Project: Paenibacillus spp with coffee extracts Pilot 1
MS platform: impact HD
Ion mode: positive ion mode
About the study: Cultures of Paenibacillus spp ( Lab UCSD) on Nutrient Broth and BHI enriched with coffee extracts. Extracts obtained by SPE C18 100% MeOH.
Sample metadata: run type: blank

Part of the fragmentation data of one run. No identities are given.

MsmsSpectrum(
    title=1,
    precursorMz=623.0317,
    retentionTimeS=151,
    x=[269.9239,287.9348,289.9298,291.9263,329.9482,331.9439,333.9384,351.9515,353.9462,373.9565,393.9643,395.9599,413.9701,415.9659,455.9819,457.9782,475.9894,477.9850,540.0035,541.0049,558.0148,623.0311],
    rel=[49,51,77,42,46,135,46,98,40,51,222,44,149,132,212,63,224,377,1000,86,347,799]
)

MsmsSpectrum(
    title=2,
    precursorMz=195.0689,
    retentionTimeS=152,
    x=[83.0293,109.0118,110.0438,123.0170,132.9333,138.0418,139.0459,150.9455,154.0511,195.0684],
    rel=[92,47,297,166,43,1000,37,39,45,254]
)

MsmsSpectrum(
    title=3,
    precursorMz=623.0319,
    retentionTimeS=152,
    x=[269.9236,287.9350,289.9313,291.9261,329.9476,331.9443,333.9404,351.9503,353.9460,373.9564,393.9632,395.9588,413.9712,415.9663,455.9835,457.9780,475.9894,477.9860,540.0036,541.0063,558.0144,623.0313],
    rel=[47,57,83,48,52,123,50,97,49,51,233,49,182,151,205,68,241,432,1000,97,345,784]
)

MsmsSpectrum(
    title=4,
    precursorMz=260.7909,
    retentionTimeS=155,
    x=[70.0324,98.9462,99.9491,110.0439,112.0572,116.9591,120.0540,130.9776,134.9722,138.0389,148.9881,152.9833,156.0530,157.9910,158.9744,176.0031,176.9869,194.9989,195.0677,207.1080,235.0561,235.1035],
    rel=[34,1000,35,248,33,468,44,38,188,41,43,62,111,38,112,38,151,74,42,50,34,88]
)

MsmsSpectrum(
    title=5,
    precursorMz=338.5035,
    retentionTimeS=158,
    x=[70.0313,84.0484,86.0657,98.9465,110.0438,116.9611,120.0541,129.0762,130.0591,139.0992,147.0893,155.0685,195.0677,195.0968,217.1146,231.1079,244.1509,256.9485,266.1485,274.9619,292.9726,331.1099],
    rel=[310,154,85,219,1000,112,131,310,240,112,368,110,208,91,140,98,340,141,123,125,213,84]
)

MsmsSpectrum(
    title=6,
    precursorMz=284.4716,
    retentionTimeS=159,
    x=[70.0319,83.0289,93.0154,110.0435,112.0598,115.0603,129.0780,138.0416,152.0458,156.0547,157.0850,162.0811,166.0383,169.0757,185.0850,207.1061,211.1015,217.0898,228.1296,231.1065,235.1025,253.1164],
    rel=[137,49,55,1000,81,78,44,65,62,370,42,78,47,60,69,84,428,56,129,66,313,43]
)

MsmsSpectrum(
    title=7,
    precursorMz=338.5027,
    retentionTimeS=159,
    x=[70.0319,84.0494,98.9449,110.0437,116.9584,120.0553,129.0762,130.0606,147.0900,156.0533,167.0956,195.0683,211.1309,217.1143,226.1367,231.1066,244.1505,245.1525,248.1346,249.1201,256.9525,292.9705],
    rel=[160,327,167,1000,115,150,244,132,182,112,70,149,79,103,103,114,176,89,71,82,75,125]
)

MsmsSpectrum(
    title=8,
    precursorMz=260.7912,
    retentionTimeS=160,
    x=[84.0497,98.9460,110.0437,111.0492,116.9591,120.0536,130.9747,134.9716,139.9793,152.9840,156.0546,157.0540,158.9750,162.0810,176.9879,178.9827,190.0786,194.9988,195.0674,200.9657,217.0929,235.1037],
    rel=[52,1000,387,44,356,51,55,183,36,73,115,36,58,94,70,42,50,137,69,41,36,88]
)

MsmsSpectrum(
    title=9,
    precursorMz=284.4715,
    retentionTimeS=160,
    x=[70.0322,95.0306,98.0308,110.0435,112.0601,115.0604,152.0470,156.0548,157.0858,162.0818,166.0414,169.0748,176.0981,185.0832,207.1073,211.1009,212.1044,217.0895,228.1271,231.1077,235.1037,236.1064],
    rel=[74,70,44,1000,61,60,97,377,41,76,40,128,47,124,94,500,42,58,140,106,319,51]
)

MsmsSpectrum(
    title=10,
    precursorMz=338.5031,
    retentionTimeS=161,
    x=[70.0313,84.0134,84.0493,93.0145,98.9472,110.0438,120.0550,129.0765,130.0604,147.0892,155.0685,186.1062,195.0683,217.1158,231.1061,240.1142,244.1495,249.1203,256.9495,266.1478,292.9753,313.1799],
    rel=[338,86,196,78,172,1000,152,301,175,236,89,78,103,110,232,91,394,103,101,113,169,127]
)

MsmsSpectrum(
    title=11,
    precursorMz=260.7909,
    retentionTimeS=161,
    x=[70.0317,83.0284,98.9458,99.9501,110.0441,112.0592,116.9588,120.0564,130.9778,134.9716,136.0517,156.0545,158.9760,160.9715,162.0804,174.0826,176.9871,194.9984,195.0679,207.1057,217.0901,235.1018],
    rel=[85,43,1000,55,268,78,511,55,46,171,55,281,76,34,55,36,114,85,108,68,53,151]
)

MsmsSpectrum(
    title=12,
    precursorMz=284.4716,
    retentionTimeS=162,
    x=[70.0317,83.0297,84.0504,93.0143,110.0435,111.0477,112.0597,115.0585,116.9603,138.0420,152.0482,156.0538,157.0583,162.0784,169.0756,185.0831,207.1054,211.1014,228.1303,231.1060,235.1025,253.1135],
    rel=[63,44,48,95,1000,47,63,48,42,48,59,372,62,44,60,71,51,315,100,69,303,43]
)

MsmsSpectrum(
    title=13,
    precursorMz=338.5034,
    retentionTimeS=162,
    x=[70.0322,84.0503,98.9468,110.0442,120.0531,129.0768,130.0599,147.0898,155.0685,156.0546,168.0923,195.0662,203.0976,217.1173,226.1389,231.1069,244.1489,249.1200,256.9541,266.1477,274.9610,292.9744],
    rel=[378,314,83,1000,139,254,173,222,90,93,76,78,86,138,74,154,297,91,73,168,97,117]
)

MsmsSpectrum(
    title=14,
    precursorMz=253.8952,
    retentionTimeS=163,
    x=[70.0316,84.0498,86.0660,95.0309,98.9462,110.0434,111.0456,112.0592,116.9595,129.0768,132.9338,149.9356,150.9460,156.0542,162.0806,167.0947,173.9648,176.0961,183.1284,197.1101,221.1290,231.1086],
    rel=[284,273,59,107,317,1000,85,94,159,197,116,63,154,435,65,85,197,147,72,117,98,309]
)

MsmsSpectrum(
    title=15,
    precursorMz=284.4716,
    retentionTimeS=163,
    x=[70.0312,83.0287,84.0496,95.0306,110.0439,111.0464,112.0594,140.0565,141.0786,152.0468,156.0550,162.0812,166.0397,169.0766,176.0977,185.0854,207.1060,211.1011,228.1293,231.1113,235.1034,253.1141],
    rel=[141,47,57,45,1000,65,80,47,48,51,338,83,82,67,67,63,81,421,90,93,260,53]
)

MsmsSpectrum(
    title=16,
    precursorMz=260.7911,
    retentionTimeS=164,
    x=[70.0312,98.9463,99.9502,110.0441,111.0493,116.9587,120.0533,130.9756,134.9721,139.9773,152.9849,156.0539,157.9915,158.9741,162.0822,176.9874,195.0003,195.0679,196.9950,207.1073,217.0937,235.1054],
    rel=[97,1000,35,354,44,356,79,54,190,42,60,208,38,131,94,54,91,47,42,45,50,143]
)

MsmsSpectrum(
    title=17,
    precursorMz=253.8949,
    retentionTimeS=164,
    x=[70.0320,83.0287,84.0504,93.0154,95.0305,98.9465,110.0437,112.0608,116.9585,129.0755,130.9760,132.9328,148.9883,150.9435,155.9510,156.0534,173.9656,176.0992,195.0667,195.0940,197.1096,231.1091],
    rel=[308,63,337,109,65,310,1000,83,120,175,60,143,63,75,155,455,86,124,103,161,128,224]
)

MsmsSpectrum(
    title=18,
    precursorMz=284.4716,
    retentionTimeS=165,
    x=[70.0302,83.0287,93.0153,110.0436,111.0472,115.0595,148.9886,152.0462,156.0543,162.0822,166.0401,169.0760,185.0829,207.1047,211.1011,212.1030,217.0903,228.1285,231.1085,235.1039,236.1071,253.1145],
    rel=[148,61,69,1000,80,74,52,63,447,88,57,91,54,77,431,53,53,135,89,234,49,50]
)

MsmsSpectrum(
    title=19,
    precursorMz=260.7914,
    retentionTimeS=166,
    x=[70.0327,98.9458,102.9388,110.0430,112.0587,116.9593,120.0555,130.9770,134.9734,139.9769,148.9876,152.9852,156.0535,158.9756,162.0797,176.9871,194.9992,195.0698,207.1058,217.0929,235.1028,249.1303],
    rel=[53,1000,43,522,65,417,72,49,192,68,59,40,209,61,91,160,115,59,58,57,131,73]
)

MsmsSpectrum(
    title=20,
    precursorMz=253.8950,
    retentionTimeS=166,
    x=[70.0320,84.0500,93.0154,98.9465,110.0439,111.0315,111.0460,112.0582,116.9598,130.9777,132.9325,138.0399,150.9456,155.9504,156.0539,162.0834,173.9654,176.0976,177.1026,195.0691,197.1086,231.1067],
    rel=[324,298,105,182,1000,90,96,117,76,82,302,97,163,96,553,83,103,170,105,186,195,308]
)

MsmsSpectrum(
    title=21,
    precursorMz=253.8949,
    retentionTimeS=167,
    x=[70.0322,84.0492,86.0662,93.0133,98.9455,110.0437,111.0452,112.0587,116.9587,129.0757,130.9780,132.9329,150.9463,155.9535,156.0526,173.9628,176.0986,195.0708,195.0933,197.1112,231.1075,238.1507],
    rel=[337,231,103,94,235,1000,118,88,88,192,78,151,112,160,343,110,145,113,146,99,292,79]
)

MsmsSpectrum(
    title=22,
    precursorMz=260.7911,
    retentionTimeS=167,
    x=[70.0314,83.0279,93.0136,98.9461,110.0430,112.0600,116.9586,120.0541,134.9705,148.9888,152.9839,156.0544,157.9883,158.9761,162.0812,166.0413,176.9858,194.9995,195.0692,217.0887,235.1039,253.1172],
    rel=[102,47,45,1000,557,46,461,89,180,51,90,166,52,53,117,50,115,76,56,60,165,47]
)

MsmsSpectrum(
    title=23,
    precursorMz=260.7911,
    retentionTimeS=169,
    x=[70.0312,98.9459,110.0436,111.0520,112.0591,116.9591,120.0542,134.9716,138.0398,148.9902,152.9862,156.0545,158.9733,162.0817,176.9840,178.9798,194.9990,195.0674,217.0928,235.1023,249.1297,253.1110],
    rel=[74,1000,500,45,46,425,73,174,43,57,54,194,89,74,96,77,87,81,58,126,60,43]
)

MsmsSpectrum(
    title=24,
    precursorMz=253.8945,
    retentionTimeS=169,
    x=[70.0314,84.0493,86.0661,93.0145,98.9476,110.0434,111.0454,112.0597,116.9610,129.0766,130.9773,132.9333,139.0626,150.9452,155.9506,156.0543,159.0681,166.9987,173.9622,176.0977,197.1094,231.1083],
    rel=[307,273,42,48,233,1000,62,144,53,102,50,80,41,71,111,333,47,63,81,157,102,278]
)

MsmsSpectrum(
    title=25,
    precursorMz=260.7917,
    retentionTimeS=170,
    x=[70.0310,98.9460,110.0430,111.0482,116.9592,120.0542,130.9756,134.9713,148.9895,156.0543,157.0866,158.9773,160.9695,162.0825,166.0384,176.9862,178.9818,195.0009,195.0698,207.1044,217.0922,235.1031],
    rel=[85,1000,672,77,443,66,76,144,71,219,58,66,53,70,55,119,59,72,132,92,97,211]
)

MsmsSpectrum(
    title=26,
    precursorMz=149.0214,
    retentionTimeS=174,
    x=[73.0141,74.9946,93.0064,114.9757,116.9741,120.9502,132.9878],
    rel=[175,256,126,490,119,182,1000]
)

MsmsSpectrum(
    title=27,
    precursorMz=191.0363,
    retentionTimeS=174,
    x=[70.0300,73.0140,81.0118,83.0283,93.0147,95.0210,98.9471,109.0117,110.0443,123.0157,130.9745,132.9312,132.9890,133.9886,135.0175,138.0421,149.0212,151.0015,153.0014,167.0331,169.0127,170.0158],
    rel=[39,44,42,218,39,55,105,51,442,186,53,41,255,40,33,678,149,630,37,155,1000,44]
)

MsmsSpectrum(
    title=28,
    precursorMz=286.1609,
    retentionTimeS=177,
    x=[70.0319,84.0502,93.0150,110.0435,111.0474,112.0587,115.0586,122.0450,129.0757,138.0398,152.0481,156.0542,162.0803,169.0777,176.0965,185.0829,207.1080,211.1023,217.0919,228.1287,231.1081,235.1034],
    rel=[255,91,88,1000,60,100,73,85,59,72,99,483,100,101,66,107,149,458,69,79,198,181]
)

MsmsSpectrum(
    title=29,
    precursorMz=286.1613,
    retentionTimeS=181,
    x=[70.0313,83.0296,84.0478,110.0433,111.0463,112.0584,115.0592,138.0426,152.0467,156.0545,162.0809,166.0384,169.0782,176.0961,185.0834,207.1030,211.1016,217.0918,228.1284,231.1076,235.1017,253.1147],
    rel=[93,48,46,1000,54,60,75,70,52,340,73,79,63,49,88,63,364,59,74,88,175,46]
)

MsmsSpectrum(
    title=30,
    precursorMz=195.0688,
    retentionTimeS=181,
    x=[83.0290,110.0435,123.0167,138.0417,139.0449,195.0684],
    rel=[80,304,167,1000,36,249]
)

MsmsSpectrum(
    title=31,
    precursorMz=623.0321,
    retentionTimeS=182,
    x=[269.9240,287.9348,289.9307,291.9269,329.9476,331.9440,349.9556,351.9508,353.9465,373.9577,393.9635,395.9596,413.9704,415.9666,455.9831,457.9778,475.9901,477.9847,540.0035,541.0075,558.0146,623.0308],
    rel=[46,45,66,45,42,118,41,88,46,46,234,53,152,137,202,49,212,403,1000,96,317,791]
)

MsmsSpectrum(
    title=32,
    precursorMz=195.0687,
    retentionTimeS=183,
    x=[83.0288,109.0123,110.0437,123.0167,138.0418,139.0448,154.0502,195.0684],
    rel=[96,55,305,167,1000,38,39,261]
)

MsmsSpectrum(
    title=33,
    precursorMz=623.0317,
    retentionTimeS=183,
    x=[125.9653,269.9231,289.9312,291.9263,329.9484,331.9439,333.9396,351.9513,353.9468,373.9579,393.9630,395.9602,413.9702,415.9663,455.9820,457.9791,475.9900,477.9849,540.0038,541.0063,558.0151,623.0312],
    rel=[43,43,70,46,42,126,41,98,46,48,226,45,161,151,209,73,231,391,1000,90,340,771]
)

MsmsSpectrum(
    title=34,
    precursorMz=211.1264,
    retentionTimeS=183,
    x=[70.0317,71.0360,72.0120,83.0282,86.0661,93.0148,98.0305,105.0416,110.0438,111.0458,114.0643,127.0588,138.0418,138.1030,153.0432,154.0516,155.1324,156.0546,183.1284,194.0960,209.1105,211.1275],
    rel=[766,62,106,200,221,98,683,76,1000,82,319,70,92,806,146,846,135,72,460,136,72,665]
)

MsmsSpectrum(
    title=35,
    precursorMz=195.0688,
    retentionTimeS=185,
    x=[83.0289,109.0117,110.0436,123.0166,138.0417,139.0444,154.0512,195.0687],
    rel=[66,48,239,143,1000,36,35,234]
)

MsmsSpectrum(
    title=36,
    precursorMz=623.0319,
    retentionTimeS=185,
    x=[269.9233,287.9351,289.9311,290.9151,329.9483,331.9439,351.9501,353.9460,373.9559,393.9631,395.9598,413.9710,415.9657,455.9829,457.9790,475.9898,477.9850,478.9859,540.0035,541.0059,558.0146,623.0320],
    rel=[47,46,70,52,44,116,86,52,44,229,43,156,136,207,50,225,367,41,1000,94,321,794]
)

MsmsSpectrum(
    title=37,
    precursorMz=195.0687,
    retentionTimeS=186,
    x=[83.0292,109.0115,110.0438,123.0169,138.0417,139.0447,154.0511,195.0685],
    rel=[76,55,283,185,1000,40,30,279]
)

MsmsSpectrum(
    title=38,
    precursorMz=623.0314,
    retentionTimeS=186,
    x=[125.9656,269.9232,289.9305,291.9272,329.9482,331.9435,333.9401,351.9521,353.9465,373.9559,393.9638,395.9614,413.9706,415.9667,455.9831,457.9776,475.9893,477.9856,540.0035,541.0065,558.0144,623.0316],
    rel=[49,48,82,43,43,134,42,83,49,41,229,46,162,144,208,61,237,387,1000,84,346,835]
)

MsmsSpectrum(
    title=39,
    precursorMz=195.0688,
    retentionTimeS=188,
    x=[70.0318,83.0288,109.0115,110.0434,123.0164,138.0417,139.0437,195.0683],
    rel=[31,94,44,346,164,1000,42,257]
)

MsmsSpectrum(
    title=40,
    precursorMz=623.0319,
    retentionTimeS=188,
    x=[269.9227,287.9359,289.9314,290.9159,291.9271,331.9443,333.9389,351.9509,353.9477,373.9564,393.9637,395.9594,413.9714,415.9672,455.9826,457.9785,475.9901,477.9853,540.0041,541.0068,558.0148,623.0314],
    rel=[42,49,75,46,44,124,50,91,44,54,237,44,154,144,206,62,234,384,1000,91,323,815]
)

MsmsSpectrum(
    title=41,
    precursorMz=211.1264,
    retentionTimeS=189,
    x=[70.0319,72.0118,81.0128,83.0287,86.0648,93.0152,95.0310,98.0310,110.0438,111.9986,114.0643,123.0650,138.1030,153.0419,154.0513,155.0560,155.1325,156.0534,162.0793,169.0756,183.1283,211.1276],
    rel=[816,92,71,164,300,263,81,713,1000,142,357,84,700,140,850,127,99,252,100,70,294,587]
)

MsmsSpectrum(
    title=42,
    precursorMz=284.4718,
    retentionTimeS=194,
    x=[70.0321,83.0298,84.0492,93.0140,110.0435,111.0461,112.0586,115.0607,156.0546,162.0807,166.0400,169.0776,176.0975,185.0836,207.1049,211.1009,212.1026,217.0921,228.1294,231.1078,235.1015,253.1156],
    rel=[143,76,63,60,1000,79,52,89,416,109,78,62,57,101,87,440,75,76,113,90,220,80]
)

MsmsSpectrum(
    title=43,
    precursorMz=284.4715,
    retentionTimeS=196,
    x=[70.0321,83.0280,84.0494,93.0150,110.0433,111.0476,112.0597,115.0604,138.0417,152.0472,156.0539,162.0794,169.0767,176.0964,185.0837,207.1061,211.1019,212.1017,217.0936,228.1287,231.1074,235.1014],
    rel=[167,50,62,57,1000,59,61,52,69,62,458,90,87,63,69,81,408,49,74,132,112,224]
)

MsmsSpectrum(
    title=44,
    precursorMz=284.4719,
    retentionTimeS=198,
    x=[70.0311,84.0506,93.0151,95.0311,110.0435,111.0464,112.0602,138.0402,152.0489,156.0543,162.0807,166.0388,169.0767,185.0824,207.1066,211.1010,212.1040,217.0936,228.1295,231.1100,235.1033,253.1145],
    rel=[120,66,52,64,1000,117,64,54,109,443,139,87,81,89,86,519,57,53,140,136,214,72]
)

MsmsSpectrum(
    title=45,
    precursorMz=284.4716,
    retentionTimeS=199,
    x=[70.0318,83.0284,84.0505,93.0148,110.0434,111.0477,112.0593,115.0603,138.0427,152.0482,156.0547,162.0798,169.0762,176.0989,185.0835,207.1054,211.1015,217.0911,228.1279,231.1099,235.1047,253.1161],
    rel=[198,60,64,67,1000,79,84,61,65,59,440,99,106,57,103,89,460,78,142,100,273,61]
)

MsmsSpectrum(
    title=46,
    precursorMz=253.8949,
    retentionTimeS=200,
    x=[70.0314,72.0473,84.0491,86.0655,93.0149,95.0314,98.9459,110.0433,111.0460,112.0584,115.0603,116.9596,129.0761,130.9747,132.9333,150.9446,156.0542,176.0986,197.1124,231.1062,232.1113,235.0997],
    rel=[380,62,241,76,52,49,73,1000,83,99,50,87,274,62,70,67,480,162,92,218,64,49]
)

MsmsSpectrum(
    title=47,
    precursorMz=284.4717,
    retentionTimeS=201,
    x=[70.0318,93.0144,110.0437,111.0460,112.0599,115.0602,129.0766,138.0403,152.0489,156.0540,162.0814,166.0383,169.0774,185.0837,207.1082,211.1012,212.1056,217.0908,228.1286,231.1086,235.1027,236.1067],
    rel=[213,66,1000,60,92,58,52,55,88,506,113,75,116,60,70,551,61,128,115,97,278,64]
)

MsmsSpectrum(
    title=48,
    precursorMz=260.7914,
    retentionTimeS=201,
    x=[70.0316,93.0153,98.9463,110.0438,111.0472,112.0587,116.9595,120.0548,130.9763,134.9707,138.0401,148.9871,152.9844,156.0532,158.9735,162.0807,166.0383,176.9878,195.0677,207.1077,235.1023,253.1139],
    rel=[105,83,971,1000,179,98,464,72,96,225,67,76,122,378,96,147,67,184,68,78,328,77]
)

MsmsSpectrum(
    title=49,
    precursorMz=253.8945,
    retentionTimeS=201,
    x=[70.0318,83.0308,84.0496,95.0322,98.9455,110.0437,111.0482,112.0593,116.9587,123.0549,129.0764,132.9344,150.9471,156.0540,157.0850,176.0974,183.1271,195.0706,195.0945,197.1091,221.1178,231.1098],
    rel=[254,66,230,85,190,1000,71,114,63,47,212,72,54,444,47,132,51,111,146,71,50,190]
)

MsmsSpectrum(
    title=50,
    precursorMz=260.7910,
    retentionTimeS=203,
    x=[70.0309,83.0295,98.9459,110.0438,111.0489,116.9586,120.0539,130.9762,134.9724,138.0411,148.9886,152.9840,156.0540,157.0876,158.9746,162.0813,166.0383,174.0786,176.9876,195.0689,207.1043,235.1031],
    rel=[135,60,914,1000,108,414,171,72,240,74,114,88,365,73,96,121,75,62,108,185,142,185]
)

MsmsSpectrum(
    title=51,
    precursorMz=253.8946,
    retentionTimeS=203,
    x=[70.0313,83.0275,84.0493,93.0148,95.0291,98.9455,110.0435,111.0475,112.0599,116.9597,129.0777,132.9331,148.9864,156.0538,162.0815,173.9638,176.0977,183.1288,195.0686,195.0952,221.1234,231.1079],
    rel=[273,90,445,127,120,216,1000,98,142,132,250,86,80,418,94,85,159,88,113,80,63,329]
)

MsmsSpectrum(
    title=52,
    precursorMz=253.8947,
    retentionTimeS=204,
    x=[70.0319,83.0294,84.0494,95.0296,98.9461,110.0432,112.0594,115.0588,120.0281,129.0765,132.9349,148.9895,150.9457,155.9537,156.0530,162.0836,176.0967,183.1289,195.0692,197.1114,231.1092,249.1180],
    rel=[225,72,249,45,233,1000,120,50,60,198,42,83,55,72,338,49,87,47,86,73,280,43]
)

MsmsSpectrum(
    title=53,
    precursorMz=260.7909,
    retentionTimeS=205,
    x=[70.0310,83.0285,95.0325,98.9460,99.9499,104.0369,110.0431,112.0598,116.9590,120.0549,130.9761,134.9715,152.9843,156.0547,158.9745,162.0806,176.9851,194.9995,195.0689,207.1044,235.1038,249.1331],
    rel=[229,70,70,1000,93,73,876,128,433,87,83,227,112,432,68,162,113,152,95,95,237,83]
)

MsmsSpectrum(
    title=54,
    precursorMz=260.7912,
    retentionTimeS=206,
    x=[70.0319,98.9457,102.9385,110.0434,112.0597,116.9589,130.9754,134.9718,148.9878,152.9859,156.0544,158.9735,162.0826,166.0365,176.9878,190.0812,195.0003,195.0699,207.1065,217.0898,232.1012,235.1034],
    rel=[96,1000,43,536,45,283,74,168,85,157,382,49,162,60,110,77,86,126,89,51,53,184]
)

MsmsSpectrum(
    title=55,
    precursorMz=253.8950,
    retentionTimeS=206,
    x=[70.0309,72.0469,83.0288,84.0488,86.0637,95.0321,98.9463,110.0432,112.0587,116.9599,129.0770,150.9460,152.9817,156.0539,176.1002,180.0972,195.0716,195.0940,197.1097,221.1278,226.1440,231.1071],
    rel=[335,123,92,511,67,194,338,1000,118,194,529,131,59,495,197,56,124,103,175,59,67,324]
)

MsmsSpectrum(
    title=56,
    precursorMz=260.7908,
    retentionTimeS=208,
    x=[70.0314,98.9464,110.0437,111.0464,112.0587,116.9590,130.9756,134.9730,136.0521,138.0416,139.9783,148.9874,152.9857,156.0542,158.9739,162.0798,176.9870,194.9986,195.0671,207.1064,235.1010,236.1065],
    rel=[204,1000,757,54,149,350,112,235,79,54,69,77,74,220,86,114,59,66,108,59,177,55]
)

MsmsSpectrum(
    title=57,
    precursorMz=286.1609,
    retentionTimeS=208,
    x=[70.0317,83.0288,84.0502,93.0137,95.0303,110.0433,111.0456,112.0593,124.0622,156.0539,162.0797,166.0370,176.0977,185.0821,207.1034,211.1013,212.1045,217.0938,228.1278,231.1085,235.1030,253.1136],
    rel=[191,88,87,75,61,1000,44,60,52,414,159,45,105,62,120,326,53,82,87,202,223,111]
)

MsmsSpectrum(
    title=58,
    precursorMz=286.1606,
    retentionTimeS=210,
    x=[70.0321,83.0297,84.0499,93.0159,95.0317,110.0436,111.0472,112.0597,115.0593,152.0461,156.0537,157.0563,162.0807,166.0396,169.0778,176.0966,185.0832,207.1059,211.1006,217.0910,231.1087,235.1035],
    rel=[121,63,69,65,57,1000,47,76,70,63,384,48,164,73,67,77,65,113,409,71,136,223]
)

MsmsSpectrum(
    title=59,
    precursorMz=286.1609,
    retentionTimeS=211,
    x=[70.0315,83.0292,84.0510,93.0139,110.0434,111.0465,112.0587,115.0603,125.0445,138.0445,152.0473,156.0542,162.0810,169.0816,185.0865,195.0680,207.1056,211.1014,217.0942,228.1299,231.1081,235.1028],
    rel=[173,72,60,77,1000,72,64,65,57,62,64,571,86,68,100,93,106,480,93,92,120,263]
)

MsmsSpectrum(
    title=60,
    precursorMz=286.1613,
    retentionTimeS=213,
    x=[70.0324,83.0294,84.0502,93.0152,95.0302,110.0435,111.0466,112.0585,129.0762,138.0405,156.0539,162.0809,169.0766,185.0836,194.0743,207.1086,211.1015,217.0909,228.1293,231.1057,235.1039,253.1165],
    rel=[224,55,73,89,57,1000,82,97,80,64,341,113,69,91,55,72,371,58,65,101,277,67]
)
